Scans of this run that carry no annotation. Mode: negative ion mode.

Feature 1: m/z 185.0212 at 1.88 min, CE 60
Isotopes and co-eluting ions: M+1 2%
<peaks>
peak 61.987 11
peak 78.958 100
peak 88.008 2
peak 91.920 4
peak 99.924 4
peak 159.091 2
</peaks>

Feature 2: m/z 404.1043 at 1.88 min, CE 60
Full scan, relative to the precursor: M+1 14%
<peaks>
peak 50.423 11
peak 61.987 100
peak 92.343 15
peak 92.814 12
peak 243.497 10
peak 251.906 11
peak 270.349 10
peak 353.840 11
peak 380.584 10
peak 400.513 12
</peaks>

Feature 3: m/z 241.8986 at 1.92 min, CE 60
<peaks>
peak 61.987 21
peak 103.919 100
</peaks>

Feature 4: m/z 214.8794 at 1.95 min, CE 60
<peaks>
peak 61.987 87
peak 99.924 5
peak 103.919 8
peak 122.893 100
peak 144.008 4
</peaks>

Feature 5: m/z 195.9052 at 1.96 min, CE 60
<peaks>
peak 61.987 20
peak 103.919 100
peak 104.919 2
</peaks>

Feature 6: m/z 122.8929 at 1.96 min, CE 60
<peaks>
peak 52.339 41
peak 57.582 42
peak 59.450 34
peak 70.813 41
peak 72.991 41
peak 72.995 37
peak 87.924 100
peak 101.167 36
peak 109.708 41
</peaks>

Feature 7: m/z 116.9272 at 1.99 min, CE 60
<peaks>
peak 99.924 100
peak 100.924 7
peak 116.927 17
</peaks>

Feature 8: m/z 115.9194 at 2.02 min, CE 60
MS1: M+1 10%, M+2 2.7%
<peaks>
peak 97.930 2
peak 99.924 100
</peaks>

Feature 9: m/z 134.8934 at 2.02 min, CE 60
<peaks>
peak 52.578 59
peak 54.837 58
peak 55.374 61
peak 59.517 64
peak 92.344 100
peak 93.156 70
peak 105.712 74
</peaks>

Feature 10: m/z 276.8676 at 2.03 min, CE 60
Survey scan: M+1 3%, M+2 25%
<peaks>
peak 57.851 75
peak 75.567 81
peak 80.295 94
peak 81.431 79
peak 86.309 82
peak 92.345 100
peak 105.452 84
peak 128.449 85
peak 235.039 80
</peaks>

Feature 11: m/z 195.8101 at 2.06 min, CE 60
<peaks>
peak 61.987 20
peak 103.919 100
</peaks>

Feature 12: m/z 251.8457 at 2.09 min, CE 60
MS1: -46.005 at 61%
<peaks>
peak 60.050 68
peak 61.263 82
peak 61.987 100
peak 80.578 67
peak 87.809 82
peak 88.342 77
peak 91.565 74
peak 105.566 76
peak 125.575 76
peak 227.094 77
</peaks>

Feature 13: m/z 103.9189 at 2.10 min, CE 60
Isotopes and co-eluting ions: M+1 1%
<peaks>
peak 52.844 3
peak 54.770 3
peak 78.284 4
peak 87.924 59
peak 92.083 4
peak 103.919 100
</peaks>

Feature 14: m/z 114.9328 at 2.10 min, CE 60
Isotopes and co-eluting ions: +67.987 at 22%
<peaks>
peak 51.679 10
peak 54.200 8
peak 91.308 11
peak 97.930 100
peak 99.924 80
peak 114.933 17
</peaks>

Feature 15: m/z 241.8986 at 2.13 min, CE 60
<peaks>
peak 61.987 20
peak 103.919 100
</peaks>

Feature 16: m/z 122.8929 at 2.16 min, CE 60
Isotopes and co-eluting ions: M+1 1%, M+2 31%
<peaks>
peak 55.101 67
peak 55.680 69
peak 67.117 78
peak 74.336 71
peak 74.678 71
peak 79.730 72
peak 83.560 79
peak 87.924 100
peak 101.288 84
peak 121.309 86
</peaks>

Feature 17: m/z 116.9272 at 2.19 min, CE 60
<peaks>
peak 99.924 100
peak 100.924 8
peak 116.927 16
</peaks>

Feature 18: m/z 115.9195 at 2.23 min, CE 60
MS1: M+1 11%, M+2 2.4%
<peaks>
peak 97.930 3
peak 99.924 100
</peaks>

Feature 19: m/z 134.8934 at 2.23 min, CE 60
<peaks>
peak 92.343 100
peak 94.105 64
</peaks>

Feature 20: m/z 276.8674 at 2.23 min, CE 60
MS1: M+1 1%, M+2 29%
<peaks>
peak 66.179 47
peak 73.943 48
peak 79.641 53
peak 89.809 53
peak 92.343 100
peak 148.014 56
peak 253.633 58
</peaks>

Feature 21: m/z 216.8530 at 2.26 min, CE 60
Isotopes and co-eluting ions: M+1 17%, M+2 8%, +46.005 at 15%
<peaks>
peak 61.987 100
peak 99.924 36
peak 116.927 4
peak 122.893 4
peak 124.890 97
</peaks>

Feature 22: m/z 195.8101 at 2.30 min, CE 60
<peaks>
peak 61.987 20
peak 103.919 100
</peaks>

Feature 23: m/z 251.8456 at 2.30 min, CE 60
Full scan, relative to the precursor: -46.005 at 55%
<peaks>
peak 56.066 57
peak 58.051 60
peak 60.006 63
peak 61.987 61
peak 103.919 100
peak 113.967 70
peak 129.920 67
peak 157.992 71
</peaks>

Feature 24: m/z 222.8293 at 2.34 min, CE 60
<peaks>
peak 61.987 100
peak 85.928 21
peak 94.028 15
peak 102.931 71
</peaks>

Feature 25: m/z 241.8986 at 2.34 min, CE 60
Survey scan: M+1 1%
<peaks>
peak 61.987 19
peak 103.919 100
</peaks>

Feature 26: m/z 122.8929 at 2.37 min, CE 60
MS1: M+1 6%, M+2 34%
<peaks>
peak 55.847 47
peak 58.257 54
peak 87.924 100
peak 93.148 51
peak 102.130 65
peak 105.497 59
peak 109.075 65
peak 116.364 55
</peaks>

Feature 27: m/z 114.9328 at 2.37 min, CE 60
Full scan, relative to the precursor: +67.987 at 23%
<peaks>
peak 58.695 5
peak 60.808 6
peak 97.930 95
peak 99.924 100
peak 114.933 33
</peaks>

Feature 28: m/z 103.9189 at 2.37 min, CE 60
<peaks>
peak 56.263 3
peak 59.052 3
peak 71.143 3
peak 80.519 3
peak 87.924 58
peak 98.708 4
peak 103.919 100
</peaks>

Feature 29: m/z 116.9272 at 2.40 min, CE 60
<peaks>
peak 99.924 100
peak 100.924 10
peak 116.927 15
</peaks>

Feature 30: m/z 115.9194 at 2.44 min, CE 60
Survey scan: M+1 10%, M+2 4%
<peaks>
peak 97.930 3
peak 99.924 100
</peaks>

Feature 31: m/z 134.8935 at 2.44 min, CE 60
<peaks>
peak 69.059 99
peak 96.119 92
peak 101.983 100
</peaks>

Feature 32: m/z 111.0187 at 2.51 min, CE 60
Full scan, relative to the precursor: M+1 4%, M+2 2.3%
<peaks>
peak 57.567 15
peak 86.433 15
peak 99.020 16
peak 111.018 100
</peaks>

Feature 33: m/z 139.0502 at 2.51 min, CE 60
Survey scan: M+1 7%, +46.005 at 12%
<peaks>
peak 51.981 6
peak 80.037 100
peak 95.060 39
peak 119.056 9
</peaks>

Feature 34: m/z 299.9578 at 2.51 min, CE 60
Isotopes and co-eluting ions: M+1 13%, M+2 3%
<peaks>
peak 62.056 94
peak 71.090 100
peak 84.053 88
peak 199.027 93
</peaks>

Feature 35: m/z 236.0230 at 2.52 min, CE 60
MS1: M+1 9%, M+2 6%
<peaks>
peak 77.274 9
peak 79.956 24
peak 80.964 100
peak 86.741 10
peak 92.342 19
peak 102.948 13
peak 126.441 13
</peaks>

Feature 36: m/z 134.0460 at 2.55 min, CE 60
<peaks>
peak 69.889 57
peak 76.100 56
peak 92.024 83
peak 107.035 100
peak 125.059 67
peak 134.046 62
</peaks>

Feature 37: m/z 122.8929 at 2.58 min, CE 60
<peaks>
peak 53.915 53
peak 58.021 60
peak 71.989 53
peak 78.992 59
peak 84.939 59
peak 84.944 58
peak 87.924 100
peak 96.976 55
peak 109.934 53
peak 120.965 52
</peaks>

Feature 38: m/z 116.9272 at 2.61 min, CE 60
<peaks>
peak 99.924 100
peak 100.924 9
peak 116.927 16
</peaks>

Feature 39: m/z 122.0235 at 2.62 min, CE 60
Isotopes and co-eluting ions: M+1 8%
<peaks>
peak 57.530 85
peak 60.268 89
peak 75.109 87
peak 75.797 84
peak 96.756 98
peak 118.526 100
peak 119.756 80
</peaks>

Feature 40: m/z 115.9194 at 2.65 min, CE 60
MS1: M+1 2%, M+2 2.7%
<peaks>
peak 99.924 100
</peaks>

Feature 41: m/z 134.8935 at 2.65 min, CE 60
<peaks>
peak 58.806 72
peak 69.995 60
peak 75.140 72
peak 78.481 65
peak 92.343 100
peak 96.527 82
peak 122.459 70
</peaks>

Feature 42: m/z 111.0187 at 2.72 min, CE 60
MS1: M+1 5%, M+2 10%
<peaks>
peak 52.538 72
peak 54.795 80
peak 56.127 71
peak 64.170 90
peak 65.147 92
peak 106.023 100
</peaks>

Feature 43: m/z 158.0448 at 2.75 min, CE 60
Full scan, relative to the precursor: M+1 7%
<peaks>
peak 82.028 92
peak 96.044 100
peak 128.034 31
peak 128.984 11
</peaks>

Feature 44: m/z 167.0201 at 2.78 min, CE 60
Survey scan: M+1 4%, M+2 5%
<peaks>
peak 69.008 25
peak 79.956 64
peak 80.964 100
peak 90.920 4
peak 96.019 8
peak 115.898 4
peak 124.014 9
</peaks>

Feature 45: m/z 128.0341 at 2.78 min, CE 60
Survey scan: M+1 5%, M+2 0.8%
<peaks>
peak 50.409 40
peak 53.558 41
peak 55.729 40
peak 67.221 48
peak 80.774 53
peak 82.028 52
peak 92.343 57
peak 128.034 100
</peaks>

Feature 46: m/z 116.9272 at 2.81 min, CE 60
<peaks>
peak 73.028 3
peak 99.924 100
peak 100.924 10
peak 116.927 14
</peaks>

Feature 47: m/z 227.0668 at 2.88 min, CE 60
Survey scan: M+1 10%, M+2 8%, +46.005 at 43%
<peaks>
peak 70.990 22
peak 72.018 21
peak 79.956 100
peak 80.963 31
peak 82.028 26
peak 88.087 22
peak 96.959 53
peak 108.044 26
peak 112.854 22
peak 155.029 23
</peaks>

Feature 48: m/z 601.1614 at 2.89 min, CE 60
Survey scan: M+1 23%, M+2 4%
<peaks>
peak 53.896 60
peak 101.901 75
peak 141.995 81
peak 173.037 70
peak 243.208 100
peak 274.273 89
peak 294.721 79
peak 404.090 74
peak 520.940 87
</peaks>

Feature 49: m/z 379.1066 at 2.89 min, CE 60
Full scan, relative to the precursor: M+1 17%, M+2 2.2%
<peaks>
peak 61.987 7
peak 76.969 9
peak 79.956 100
peak 80.963 9
peak 84.966 5
peak 126.910 5
peak 195.940 6
peak 233.107 5
</peaks>

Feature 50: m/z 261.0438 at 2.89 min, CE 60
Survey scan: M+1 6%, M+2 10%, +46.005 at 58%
<peaks>
peak 57.033 3
peak 79.956 100
peak 80.964 44
peak 99.924 5
peak 102.908 4
peak 239.016 4
</peaks>

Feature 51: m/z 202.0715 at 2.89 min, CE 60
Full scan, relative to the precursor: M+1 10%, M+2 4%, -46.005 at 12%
<peaks>
peak 55.017 55
peak 58.028 100
peak 79.956 81
peak 102.890 53
peak 152.968 54
peak 193.038 77
</peaks>

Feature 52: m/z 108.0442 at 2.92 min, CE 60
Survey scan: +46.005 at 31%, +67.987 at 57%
<peaks>
peak 67.481 76
peak 68.372 87
peak 72.025 85
peak 78.618 91
peak 92.343 100
peak 93.989 79
peak 95.496 80
peak 97.299 80
peak 101.263 85
peak 108.044 98
</peaks>

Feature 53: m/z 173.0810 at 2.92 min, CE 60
<peaks>
peak 57.033 83
peak 71.012 33
peak 73.028 27
peak 81.012 20
peak 99.924 100
peak 132.929 24
</peaks>

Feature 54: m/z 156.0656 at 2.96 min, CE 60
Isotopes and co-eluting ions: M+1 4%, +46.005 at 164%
<peaks>
peak 61.987 79
peak 110.940 62
peak 114.102 68
peak 139.854 63
peak 139.891 100
</peaks>

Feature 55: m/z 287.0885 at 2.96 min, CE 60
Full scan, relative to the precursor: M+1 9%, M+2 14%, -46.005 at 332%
<peaks>
peak 72.877 20
peak 79.956 100
peak 80.964 44
peak 101.874 23
peak 140.871 25
peak 141.874 25
peak 279.257 26
</peaks>

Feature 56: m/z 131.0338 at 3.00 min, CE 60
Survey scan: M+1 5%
<peaks>
peak 63.593 12
peak 65.404 12
peak 69.033 14
peak 87.044 100
peak 101.576 11
</peaks>

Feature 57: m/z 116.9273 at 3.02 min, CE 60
<peaks>
peak 99.924 100
peak 100.924 9
peak 116.927 14
</peaks>

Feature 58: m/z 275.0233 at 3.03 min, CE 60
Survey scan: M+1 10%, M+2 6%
<peaks>
peak 59.012 3
peak 71.012 5
peak 71.049 4
peak 79.956 55
peak 80.964 100
peak 134.035 4
peak 261.082 4
</peaks>

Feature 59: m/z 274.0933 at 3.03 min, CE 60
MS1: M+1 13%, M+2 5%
<peaks>
peak 56.910 4
peak 58.028 6
peak 59.012 7
peak 66.947 5
peak 79.956 50
peak 80.964 100
peak 89.023 6
peak 137.972 5
</peaks>

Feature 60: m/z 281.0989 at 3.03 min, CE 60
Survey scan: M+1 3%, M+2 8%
<peaks>
peak 55.037 7
peak 57.944 7
peak 61.987 100
peak 79.956 39
peak 80.964 32
peak 87.883 7
peak 95.947 8
peak 96.958 13
peak 108.019 39
</peaks>

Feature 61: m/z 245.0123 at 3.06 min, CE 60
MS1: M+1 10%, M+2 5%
<peaks>
peak 61.987 12
peak 79.956 100
peak 91.017 2
</peaks>

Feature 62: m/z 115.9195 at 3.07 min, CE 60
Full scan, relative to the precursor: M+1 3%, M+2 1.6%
<peaks>
peak 73.028 3
peak 97.930 3
peak 99.924 100
</peaks>

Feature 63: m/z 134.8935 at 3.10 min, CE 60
<peaks>
peak 56.966 10
peak 65.013 26
peak 66.008 23
peak 92.024 100
peak 134.894 16
</peaks>

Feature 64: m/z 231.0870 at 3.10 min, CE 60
<peaks>
peak 59.012 8
peak 79.956 100
peak 80.964 47
peak 85.028 5
peak 99.924 13
</peaks>

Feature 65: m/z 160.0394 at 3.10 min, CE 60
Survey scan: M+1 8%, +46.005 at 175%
<peaks>
peak 53.929 5
peak 61.987 100
peak 131.036 55
peak 132.044 8
peak 160.038 13
</peaks>

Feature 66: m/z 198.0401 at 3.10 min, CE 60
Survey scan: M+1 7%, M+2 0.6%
<peaks>
peak 61.987 33
peak 69.016 3
peak 70.028 4
peak 81.021 8
peak 82.028 100
peak 103.920 4
peak 114.851 5
peak 114.950 4
peak 130.104 5
</peaks>

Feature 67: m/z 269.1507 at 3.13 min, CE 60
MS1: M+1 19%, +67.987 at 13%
<peaks>
peak 58.028 23
peak 73.929 18
peak 79.951 18
peak 79.956 100
peak 80.964 24
peak 81.952 21
peak 122.060 17
</peaks>

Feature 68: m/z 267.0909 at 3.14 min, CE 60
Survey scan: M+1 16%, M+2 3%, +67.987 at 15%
<peaks>
peak 50.986 3
peak 62.941 3
peak 78.884 3
peak 79.956 100
peak 80.963 21
peak 130.856 3
peak 134.870 4
</peaks>

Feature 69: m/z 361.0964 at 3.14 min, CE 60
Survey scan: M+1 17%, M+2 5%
<peaks>
peak 61.987 13
peak 79.956 31
peak 80.964 100
peak 151.085 8
peak 212.044 7
peak 300.738 8
peak 302.970 8
</peaks>

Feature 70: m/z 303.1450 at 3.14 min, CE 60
<peaks>
peak 59.012 7
peak 61.987 7
peak 79.956 68
peak 80.964 100
peak 130.086 8
peak 160.039 12
</peaks>

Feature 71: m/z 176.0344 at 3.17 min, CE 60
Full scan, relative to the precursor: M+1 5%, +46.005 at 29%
<peaks>
peak 60.568 65
peak 62.754 85
peak 62.815 80
peak 75.770 59
peak 90.033 78
peak 92.340 77
peak 92.344 100
peak 95.608 82
peak 104.032 81
peak 136.003 78
</peaks>

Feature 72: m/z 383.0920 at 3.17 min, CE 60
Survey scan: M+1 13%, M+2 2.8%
<peaks>
peak 61.987 11
peak 66.888 10
peak 68.945 13
peak 79.956 51
peak 80.964 100
peak 104.926 11
peak 130.044 12
</peaks>

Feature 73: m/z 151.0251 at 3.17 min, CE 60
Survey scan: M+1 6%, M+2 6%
<peaks>
peak 51.669 9
peak 60.581 12
peak 60.847 10
peak 61.987 60
peak 71.448 11
peak 92.343 24
peak 102.383 12
peak 108.019 100
peak 109.395 12
peak 145.195 11
</peaks>

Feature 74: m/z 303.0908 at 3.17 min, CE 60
<peaks>
peak 59.012 4
peak 76.013 4
peak 79.956 39
peak 80.964 100
peak 99.948 4
</peaks>

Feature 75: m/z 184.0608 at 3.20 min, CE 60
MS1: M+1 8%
<peaks>
peak 59.012 100
peak 61.987 10
peak 66.033 15
peak 84.044 97
peak 94.028 19
peak 97.015 69
peak 110.127 9
peak 112.039 86
peak 124.039 86
</peaks>

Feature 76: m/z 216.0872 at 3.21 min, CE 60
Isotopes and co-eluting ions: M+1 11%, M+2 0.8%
<peaks>
peak 57.033 5
peak 61.987 100
peak 79.956 5
peak 82.903 4
peak 86.060 5
peak 87.044 9
peak 99.924 28
peak 102.055 21
peak 124.890 81
peak 170.955 5
</peaks>

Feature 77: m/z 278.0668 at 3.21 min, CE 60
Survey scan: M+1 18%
<peaks>
peak 61.987 20
peak 79.956 100
peak 80.964 77
peak 87.924 51
peak 132.044 15
peak 144.044 26
peak 145.052 21
peak 160.040 27
peak 173.048 18
peak 174.054 60
</peaks>

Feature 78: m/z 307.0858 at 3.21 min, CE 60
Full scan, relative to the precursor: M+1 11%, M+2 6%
<peaks>
peak 79.956 78
peak 80.964 100
peak 96.959 100
peak 142.015 10
peak 172.972 11
</peaks>

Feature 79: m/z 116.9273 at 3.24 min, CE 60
<peaks>
peak 99.924 100
peak 100.924 10
peak 116.927 16
</peaks>

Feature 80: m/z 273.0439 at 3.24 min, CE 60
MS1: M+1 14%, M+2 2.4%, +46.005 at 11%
<peaks>
peak 67.593 4
peak 70.114 4
peak 79.247 4
peak 79.956 100
peak 80.964 6
peak 92.340 10
peak 92.345 4
peak 159.268 4
peak 159.338 4
peak 208.408 4
</peaks>

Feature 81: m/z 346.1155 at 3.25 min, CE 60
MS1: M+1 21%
<peaks>
peak 75.084 15
peak 79.956 100
peak 80.964 71
peak 126.973 15
</peaks>

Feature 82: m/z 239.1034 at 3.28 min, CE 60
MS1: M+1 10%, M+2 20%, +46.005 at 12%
<peaks>
peak 66.033 87
peak 79.956 100
peak 80.963 75
peak 101.924 53
peak 219.161 66
</peaks>

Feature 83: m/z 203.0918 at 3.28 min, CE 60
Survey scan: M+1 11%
<peaks>
peak 59.916 90
peak 63.949 83
peak 78.017 85
peak 79.956 85
peak 83.996 89
peak 162.856 100
</peaks>

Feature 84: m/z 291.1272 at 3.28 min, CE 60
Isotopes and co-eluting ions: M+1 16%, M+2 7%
<peaks>
peak 79.956 14
peak 80.964 100
</peaks>

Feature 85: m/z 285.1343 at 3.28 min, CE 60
<peaks>
peak 59.012 11
peak 79.956 100
peak 80.964 21
peak 155.162 10
peak 156.815 10
peak 170.789 11
peak 245.867 11
</peaks>

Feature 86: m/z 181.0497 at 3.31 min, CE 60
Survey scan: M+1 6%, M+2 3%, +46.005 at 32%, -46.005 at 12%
<peaks>
peak 61.987 60
peak 71.104 25
peak 72.992 44
peak 87.924 65
peak 92.918 37
peak 108.044 31
peak 134.036 100
peak 155.884 24
</peaks>

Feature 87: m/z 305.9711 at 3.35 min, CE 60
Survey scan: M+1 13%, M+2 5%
<peaks>
peak 79.956 58
peak 80.964 51
peak 96.959 8
peak 99.924 46
peak 131.036 9
peak 132.044 18
peak 147.031 10
peak 159.031 11
peak 160.039 100
peak 215.974 12
</peaks>

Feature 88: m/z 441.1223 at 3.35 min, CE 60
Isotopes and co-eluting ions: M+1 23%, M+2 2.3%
<peaks>
peak 58.952 3
peak 61.987 3
peak 79.956 100
peak 80.964 24
peak 359.375 4
peak 398.766 3
</peaks>

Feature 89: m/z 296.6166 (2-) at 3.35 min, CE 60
<peaks>
peak 79.956 100
peak 80.964 21
peak 81.951 3
peak 92.343 4
peak 96.958 10
peak 124.005 4
peak 255.529 3
peak 279.698 3
peak 521.006 3
peak 585.113 3
</peaks>

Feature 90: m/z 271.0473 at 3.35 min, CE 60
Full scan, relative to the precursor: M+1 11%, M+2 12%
<peaks>
peak 57.062 78
peak 80.963 85
peak 88.039 78
peak 134.928 84
peak 141.132 100
</peaks>

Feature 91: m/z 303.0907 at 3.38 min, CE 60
<peaks>
peak 59.012 4
peak 79.956 100
peak 80.964 94
peak 160.038 8
</peaks>

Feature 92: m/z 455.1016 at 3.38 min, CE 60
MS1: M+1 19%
<peaks>
peak 59.441 37
peak 79.956 100
peak 80.964 96
peak 92.343 71
peak 99.110 38
peak 100.245 41
</peaks>

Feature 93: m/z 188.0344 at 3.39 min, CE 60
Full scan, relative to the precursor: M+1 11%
<peaks>
peak 51.676 51
peak 78.508 60
peak 84.431 65
peak 87.924 72
peak 92.342 100
peak 100.042 75
peak 104.179 58
peak 115.659 60
peak 141.867 79
peak 163.267 64
</peaks>

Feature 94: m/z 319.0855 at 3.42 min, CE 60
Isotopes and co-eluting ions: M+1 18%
<peaks>
peak 56.740 14
peak 69.142 15
peak 79.220 16
peak 79.956 35
peak 80.964 100
peak 121.847 23
peak 172.774 20
peak 239.311 20
</peaks>

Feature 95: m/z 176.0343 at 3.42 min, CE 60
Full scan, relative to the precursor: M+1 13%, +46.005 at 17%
<peaks>
peak 77.939 81
peak 86.942 78
peak 93.884 74
peak 131.036 100
peak 132.044 98
</peaks>

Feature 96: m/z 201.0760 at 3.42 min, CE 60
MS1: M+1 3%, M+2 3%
<peaks>
peak 65.181 77
peak 66.812 78
peak 85.482 88
peak 88.305 80
peak 99.796 87
peak 102.295 94
peak 110.821 77
peak 143.310 100
peak 144.475 80
peak 176.551 85
</peaks>

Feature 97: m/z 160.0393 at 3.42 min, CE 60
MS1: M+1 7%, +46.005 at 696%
<peaks>
peak 61.987 26
peak 104.049 6
peak 131.036 20
peak 160.039 100
</peaks>

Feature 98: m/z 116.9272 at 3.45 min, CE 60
<peaks>
peak 99.924 100
peak 100.924 9
peak 116.927 14
</peaks>

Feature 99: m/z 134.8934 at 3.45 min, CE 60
<peaks>
peak 55.951 61
peak 65.013 72
peak 85.932 64
peak 92.024 100
peak 101.021 66
</peaks>

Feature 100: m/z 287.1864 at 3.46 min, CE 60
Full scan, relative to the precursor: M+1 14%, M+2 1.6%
<peaks>
peak 57.033 11
peak 63.089 5
peak 71.049 11
peak 79.956 39
peak 80.964 100
peak 95.049 12
peak 97.064 10
peak 98.035 11
peak 123.080 6
peak 201.092 8
</peaks>

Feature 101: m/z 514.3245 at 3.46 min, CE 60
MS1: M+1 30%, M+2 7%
<peaks>
peak 61.987 100
</peaks>

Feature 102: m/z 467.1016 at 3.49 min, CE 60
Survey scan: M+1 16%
<peaks>
peak 61.987 11
peak 79.956 100
peak 80.964 12
</peaks>

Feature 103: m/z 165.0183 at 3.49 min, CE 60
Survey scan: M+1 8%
<peaks>
peak 58.959 21
peak 61.987 100
peak 77.038 30
peak 121.028 48
peak 157.057 26
</peaks>

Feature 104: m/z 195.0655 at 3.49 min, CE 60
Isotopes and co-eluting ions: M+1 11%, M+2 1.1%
<peaks>
peak 59.012 6
peak 61.987 10
peak 79.956 6
peak 81.033 100
peak 91.054 3
peak 103.919 51
peak 116.049 9
peak 123.044 7
peak 135.044 2
</peaks>

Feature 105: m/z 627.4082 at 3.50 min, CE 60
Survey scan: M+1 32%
<peaks>
peak 61.987 100
</peaks>

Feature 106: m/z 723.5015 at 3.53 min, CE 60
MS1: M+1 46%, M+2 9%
<peaks>
peak 54.625 21
peak 65.727 22
peak 66.052 20
peak 67.020 20
peak 92.026 23
peak 92.341 100
peak 120.815 28
peak 122.170 24
peak 135.775 23
peak 144.288 28
</peaks>

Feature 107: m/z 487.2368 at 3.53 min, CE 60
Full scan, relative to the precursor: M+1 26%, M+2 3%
<peaks>
peak 61.987 4
peak 79.956 10
peak 80.964 100
</peaks>

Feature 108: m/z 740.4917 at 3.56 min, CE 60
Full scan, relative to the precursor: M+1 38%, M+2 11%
<peaks>
peak 61.987 100
</peaks>

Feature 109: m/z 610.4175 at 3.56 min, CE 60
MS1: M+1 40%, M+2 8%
<peaks>
peak 61.984 63
peak 123.090 77
peak 124.829 74
peak 134.139 79
peak 226.078 68
peak 324.698 76
peak 383.930 100
peak 521.024 85
</peaks>

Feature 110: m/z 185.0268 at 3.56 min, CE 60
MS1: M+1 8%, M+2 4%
<peaks>
peak 79.956 100
peak 119.049 3
peak 121.064 11
peak 185.027 4
</peaks>

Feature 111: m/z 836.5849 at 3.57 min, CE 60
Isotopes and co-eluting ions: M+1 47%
<peaks>
peak 58.028 71
peak 112.075 100
peak 235.023 62
peak 268.268 74
peak 278.195 81
peak 306.818 66
peak 351.750 76
peak 420.691 70
peak 520.923 77
peak 521.004 68
</peaks>

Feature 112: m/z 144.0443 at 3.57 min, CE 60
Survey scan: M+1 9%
<peaks>
peak 87.924 3
peak 110.946 2
peak 116.049 62
peak 144.044 100
</peaks>

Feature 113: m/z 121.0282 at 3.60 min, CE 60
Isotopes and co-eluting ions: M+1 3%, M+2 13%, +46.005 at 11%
<peaks>
peak 54.350 16
peak 57.490 16
peak 77.486 19
peak 78.220 18
peak 91.074 19
peak 92.339 58
peak 92.345 100
peak 117.013 22
peak 121.028 30
</peaks>

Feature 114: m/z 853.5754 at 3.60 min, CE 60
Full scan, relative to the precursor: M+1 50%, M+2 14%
<peaks>
peak 61.987 100
peak 92.342 3
</peaks>

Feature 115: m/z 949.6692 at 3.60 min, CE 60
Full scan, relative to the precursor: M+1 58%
<peaks>
peak 103.023 88
peak 182.914 91
peak 218.211 86
peak 226.058 93
peak 334.028 100
</peaks>

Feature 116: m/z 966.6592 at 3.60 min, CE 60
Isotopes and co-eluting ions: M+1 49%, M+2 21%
<peaks>
peak 70.024 95
peak 241.891 84
peak 353.796 95
peak 636.902 100
</peaks>

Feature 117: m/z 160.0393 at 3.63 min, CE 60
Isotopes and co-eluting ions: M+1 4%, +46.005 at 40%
<peaks>
peak 55.898 46
peak 77.099 47
peak 94.976 55
peak 131.036 63
peak 160.038 100
</peaks>

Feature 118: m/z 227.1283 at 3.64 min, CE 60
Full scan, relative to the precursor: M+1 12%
<peaks>
peak 57.033 10
peak 59.012 100
peak 144.175 8
peak 218.140 9
</peaks>

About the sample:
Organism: Rattus norvegicus
Mass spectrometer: Thermo Q Exactive Orbitrap
Material: feces
Time: 2 weeks
Health: CCl4-induced liver fibrosis
Dose: 100 mg/kg body weight
Sample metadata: treatment: 40% CCl4 + corn oil(Two times each week)
Data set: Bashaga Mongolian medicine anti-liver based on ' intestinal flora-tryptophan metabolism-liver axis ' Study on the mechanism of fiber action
